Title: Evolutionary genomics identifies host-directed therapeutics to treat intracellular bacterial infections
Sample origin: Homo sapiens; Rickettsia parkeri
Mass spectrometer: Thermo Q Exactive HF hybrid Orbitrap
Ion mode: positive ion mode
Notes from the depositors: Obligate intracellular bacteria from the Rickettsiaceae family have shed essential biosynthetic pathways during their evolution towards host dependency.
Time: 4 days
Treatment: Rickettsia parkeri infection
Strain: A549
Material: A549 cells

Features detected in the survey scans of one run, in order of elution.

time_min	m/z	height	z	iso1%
4.40	826.5428	7.5e6	1	44
4.40	773.5315	6.5e6	1	38
4.40	809.5157	2.7e6	1	57
4.40	748.5545	2.0e6	-	-
4.40	1513.0316	1.4e6	-	-
4.40	1558.0818	9.1e5	-	-
4.40	1508.0668	7.0e6	1	82
4.40	1477.0469	4.6e6	1	94
4.40	1420.0361	3.4e6	1	66
4.40	738.5432	1.3e6	-	-
4.41	791.6267	2.1e6	1	80
4.41	1501.0445	1.7e6	1	111
4.41	1511.0752	1.6e6	-	-
4.41	636.4590	1.3e6	-	-
4.42	1432.0356	6.6e6	1	89
4.42	704.8479	3.8e6	-	-
4.42	855.5712	3.5e6	-	-
4.42	715.5115	1.6e6	2	105
4.42	830.6271	1.2e6	-	-
4.42	712.5247	1.1e6	-	-
4.42	704.1788	6.1e6	-	-
4.42	431.3519	2.9e6	-	-
4.42	834.5282	2.1e6	-	-
4.42	704.8183	1.9e6	-	-
4.42	744.5465	1.8e6	-	-
4.42	352.0030	1.5e6	-	-
4.42	352.0147	1.3e6	-	-
4.43	599.5039	9.8e6	1	40
4.43	762.5722	5.7e6	1	51
4.43	1539.0473	5.5e6	1	89
4.43	1563.0463	5.1e6	1	114
4.43	704.8804	3.1e6	-	-
4.43	352.2542	1.1e6	-	-
4.44	859.5331	6.3e6	1	54
4.44	808.5726	2.3e6	-	-
4.44	1438.0095	2.2e6	-	-
4.44	806.6484	1.5e6	-	-
4.44	1381.0686	1.2e6	-	-
4.45	835.5332	8.5e6	1	57
4.45	703.4470	3.8e6	-	-
